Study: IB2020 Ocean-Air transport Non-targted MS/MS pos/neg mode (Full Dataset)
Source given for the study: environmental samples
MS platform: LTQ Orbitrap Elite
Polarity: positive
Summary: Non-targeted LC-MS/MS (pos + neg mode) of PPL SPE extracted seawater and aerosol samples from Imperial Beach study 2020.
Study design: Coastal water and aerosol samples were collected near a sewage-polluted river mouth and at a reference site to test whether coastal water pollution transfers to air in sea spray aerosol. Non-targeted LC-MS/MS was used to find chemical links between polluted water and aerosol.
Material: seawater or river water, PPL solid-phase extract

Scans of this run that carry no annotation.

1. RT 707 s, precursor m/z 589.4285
589.4268[999]

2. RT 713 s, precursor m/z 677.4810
677.6219[26] / 677.5764[32] / 677.4780[999] / 676.4689[22]

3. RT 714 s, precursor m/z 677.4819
677.4778[999] / 676.4719[20]

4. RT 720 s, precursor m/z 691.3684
691.3598[999] / 617.6740[7] / 572.4207[19] / 571.4160[32] / 545.3919[6] / 517.5494[6] / 511.6812[6] / 433.8123[6] / 419.7625[7] / 337.6703[6] / 309.2810[7] / 146.1245[6] / 119.8759[7] / 107.1094[6] / 93.9522[6] / 93.9158[6] / 72.0585[6] / 62.9443[6]

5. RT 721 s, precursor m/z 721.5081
721.6638[35] / 721.6141[33] / 721.5046[999]

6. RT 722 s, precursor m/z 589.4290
589.4268[999]

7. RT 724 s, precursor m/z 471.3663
471.3646[999]

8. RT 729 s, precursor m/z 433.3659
433.3636[999] / 295.2238[9] / 166.0623[5]

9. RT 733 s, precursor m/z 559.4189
559.4168[999] / 558.4152[9]

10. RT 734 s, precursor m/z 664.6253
664.6165[48] / 312.2969[31] / 311.2933[999] / 310.2803[36] / 309.2778[903]

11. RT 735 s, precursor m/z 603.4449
603.4425[999] / 602.4405[24]

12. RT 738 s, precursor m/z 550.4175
535.3866[633] / 495.6697[361] / 490.3769[346] / 486.4067[314] / 351.7221[350] / 237.2212[464] / 186.1289[327] / 149.1312[322] / 133.1010[358] / 123.1164[561] / 121.1003[645] / 109.1004[316] / 97.1005[343] / 95.0851[999] / 83.0851[841] / 81.0695[580] / 77.8881[332] / 69.0696[468]

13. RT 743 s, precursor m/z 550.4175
550.4118[999] / 538.8157[24] / 481.5037[26] / 349.6598[25] / 344.7370[23] / 329.7587[29] / 201.9119[25] / 179.8698[23] / 150.9127[22] / 134.9028[27] / 133.9352[22] / 127.0476[22] / 94.0170[23] / 91.0666[23] / 78.0944[23] / 60.0290[19]

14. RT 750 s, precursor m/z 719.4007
719.3962[999] / 601.2440[6] / 599.4483[22] / 597.0885[7] / 505.2488[6] / 396.8781[6] / 388.2395[6] / 336.7757[6] / 325.2305[7] / 268.1124[6] / 262.8796[7] / 175.9573[6] / 156.0840[6] / 140.1083[6] / 134.0075[6] / 94.9484[7] / 85.0359[6] / 78.9198[6]

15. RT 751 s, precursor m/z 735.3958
719.2813[281] / 615.4344[999] / 446.4810[302] / 394.3277[593] / 373.6720[270] / 366.6803[279] / 253.2757[270] / 252.0527[272] / 243.8462[301] / 203.0183[272] / 191.7923[313] / 169.0405[251] / 166.0123[259] / 152.8788[311] / 101.9158[241]

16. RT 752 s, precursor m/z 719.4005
719.3959[999] / 670.4246[7] / 599.4451[25] / 497.0854[6] / 368.8631[8] / 351.1353[6] / 280.7126[6] / 221.1264[6] / 210.7692[6] / 203.2361[6] / 125.0012[6] / 104.8633[6] / 83.0490[6] / 68.8860[5]

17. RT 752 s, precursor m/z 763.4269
763.4213[999] / 761.5374[10] / 706.7939[5] / 643.4733[33] / 606.8871[6] / 473.7407[5] / 426.2284[6] / 246.9431[5] / 190.9930[5] / 114.8463[5] / 77.0313[5] / 71.9214[5] / 56.9439[8]

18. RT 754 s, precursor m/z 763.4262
763.4211[999] / 712.0783[6] / 680.0461[6] / 644.4703[10] / 643.4725[21] / 577.3710[8] / 540.9966[6] / 452.1223[6] / 326.1367[6] / 287.9357[5] / 274.2811[5] / 186.0109[6] / 182.8544[6] / 125.8983[6] / 97.0241[5] / 78.9168[6]

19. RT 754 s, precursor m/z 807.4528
807.4463[999] / 687.4955[20] / 677.2174[8] / 562.4114[7] / 557.2460[7] / 552.0527[7] / 493.9171[7] / 447.1884[8] / 398.7958[11] / 283.7048[8] / 272.0257[7] / 194.1407[8] / 162.8253[8] / 79.0096[7] / 72.0942[9] / 58.9454[7] / 50.9693[6]

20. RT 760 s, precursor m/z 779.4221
779.4169[999] / 775.8436[7] / 659.4611[17] / 607.0640[7] / 392.8124[8] / 340.8911[7] / 313.1035[7] / 296.7052[8] / 283.2620[9] / 278.9817[7] / 231.8251[8] / 209.0180[8] / 120.8886[7] / 119.9111[7] / 115.9504[7] / 53.9622[7]

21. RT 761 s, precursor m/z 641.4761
641.4741[999] / 386.2943[83] / 385.2911[437] / 384.2774[13] / 383.2755[64] / 314.3022[13] / 313.3002[35] / 312.2967[34] / 311.2935[14] / 286.2704[8] / 285.2685[37] / 284.2657[86] / 283.2622[63] / 255.2305[6]

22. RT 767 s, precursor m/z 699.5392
699.5364[999] / 670.4808[16] / 664.1648[6] / 150.8937[5]

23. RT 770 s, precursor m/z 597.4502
597.4486[999] / 476.8693[5] / 355.7616[5] / 343.2699[16] / 342.2686[119] / 341.2647[319] / 340.2520[31] / 339.2492[71] / 323.1718[5] / 249.2137[5] / 124.8423[5]

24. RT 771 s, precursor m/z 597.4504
597.4493[999] / 369.2605[10] / 342.2683[75] / 341.2651[269] / 340.2534[19] / 339.2495[63]

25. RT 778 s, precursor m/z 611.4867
611.4836[999]

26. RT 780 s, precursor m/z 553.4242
553.4232[999] / 298.2426[29] / 297.2393[150] / 297.1833[18] / 296.2267[12] / 295.2237[53]

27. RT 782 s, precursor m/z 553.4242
553.4223[999] / 298.2432[25] / 297.2395[158] / 297.1841[14] / 296.2272[8] / 295.2238[55]

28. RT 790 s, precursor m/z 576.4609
576.4621[999] / 362.2654[68] / 351.1635[31] / 334.2323[196] / 219.0847[35] / 170.1092[30] / 158.1079[34] / 146.0006[30] / 123.8944[31] / 92.1207[30] / 89.9366[33]

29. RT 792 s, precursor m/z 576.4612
576.4695[999] / 559.3012[64] / 483.0500[68] / 381.0445[69] / 358.7108[70] / 335.2390[103] / 334.2368[182] / 313.1225[71] / 280.7507[61] / 251.7935[57] / 106.0228[61]

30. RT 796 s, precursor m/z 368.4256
368.4237[999] / 324.3248[19]

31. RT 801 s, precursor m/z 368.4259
368.4240[999] / 324.3252[16]

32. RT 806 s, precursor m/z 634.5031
634.5009[999] / 458.3716[7] / 408.2740[9] / 376.2778[10] / 363.2688[83] / 362.2652[311] / 349.2531[161] / 348.2496[602] / 309.2396[13] / 295.2241[10]

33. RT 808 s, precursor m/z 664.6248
664.6190[48] / 311.2933[999] / 309.2777[903] / 309.2492[13] / 283.2632[12]

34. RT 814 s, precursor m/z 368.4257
368.4242[999] / 324.3252[14]

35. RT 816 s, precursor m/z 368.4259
368.4239[999] / 324.3247[12]

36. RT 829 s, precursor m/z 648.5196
648.5168[999] / 527.3846[19] / 385.3429[32] / 377.2830[59] / 376.2795[122] / 368.3503[26] / 366.3361[28] / 364.2727[25] / 363.2686[368] / 362.2650[667] / 353.2610[24] / 352.2508[41] / 351.2489[241] / 311.2933[71] / 309.2765[70] / 297.2777[35] / 295.2612[16] / 84.0802[57]

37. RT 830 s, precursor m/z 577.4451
577.4380[999] / 434.3311[81] / 433.3274[391] / 406.2975[5] / 405.2961[39] / 405.2213[10] / 393.2972[25] / 377.2670[6] / 366.2685[58] / 365.2652[318] / 337.2351[23] / 295.2238[12] / 235.1674[6] / 221.1516[6] / 167.1046[8]

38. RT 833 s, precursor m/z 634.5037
634.5009[999] / 616.4871[20] / 489.1410[6] / 447.8343[6] / 400.7099[5] / 393.2804[56] / 392.2761[340] / 374.2655[12] / 339.2513[6] / 255.2620[6] / 143.0788[5] / 127.1241[6] / 100.0431[5] / 98.1088[5] / 81.0566[5] / 58.0780[6]

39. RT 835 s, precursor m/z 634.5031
634.5037[999] / 617.4948[18] / 616.4902[26] / 577.3753[6] / 491.0846[6] / 393.2797[112] / 392.2764[376] / 374.2665[12] / 303.6774[7] / 244.0969[6] / 203.9399[6] / 159.8884[6] / 118.9880[5] / 95.1195[6]

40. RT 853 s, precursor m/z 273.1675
255.2121[64] / 255.1737[999] / 255.1377[537] / 255.0999[34] / 245.1897[49] / 245.1537[39] / 241.1234[128] / 227.1785[284] / 227.1416[94] / 217.1223[33] / 213.1643[44] / 213.1276[88] / 213.0907[51] / 199.1481[43] / 199.1123[64] / 171.1171[38] / 157.1015[38] / 145.1014[34]

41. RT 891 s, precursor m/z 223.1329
205.1576[291] / 205.1212[413] / 205.0849[170] / 191.1056[592] / 181.1214[159] / 177.1266[201] / 163.1470[225] / 163.1111[587] / 163.0753[364] / 149.1318[231] / 149.0955[528] / 149.0593[180] / 145.1006[343] / 135.0798[224] / 121.1006[183] / 117.0540[999] / 107.0850[147] / 89.0591[188]

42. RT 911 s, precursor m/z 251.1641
251.1604[999] / 233.1889[86] / 233.1521[195] / 233.1143[128] / 219.1370[206] / 219.0998[86] / 205.1583[79] / 205.1214[117] / 195.1010[239] / 191.1423[151] / 191.1057[155] / 191.0696[88] / 177.1266[130] / 177.0903[87] / 173.1316[100] / 163.1111[87] / 159.1160[79] / 149.0953[84]

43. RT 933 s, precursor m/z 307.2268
307.2276[863] / 289.2144[184] / 289.1813[230] / 275.1998[999] / 261.1466[236] / 257.1903[174] / 247.2042[175] / 247.1313[170] / 247.0956[149] / 205.1220[171] / 182.1172[221] / 177.1273[161] / 165.1270[155] / 163.1114[163] / 151.1112[330] / 149.0955[140] / 95.0849[190] / 81.0695[144]

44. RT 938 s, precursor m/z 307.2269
307.2278[991] / 289.2166[216] / 289.1831[179] / 275.2000[999] / 261.1472[212] / 257.1896[245] / 205.1220[195] / 182.1172[236] / 177.1274[176] / 165.1274[216] / 163.1112[225] / 159.1165[218] / 151.1114[373] / 149.0959[166] / 133.1006[161] / 121.1006[166] / 109.1008[185] / 95.0850[171]
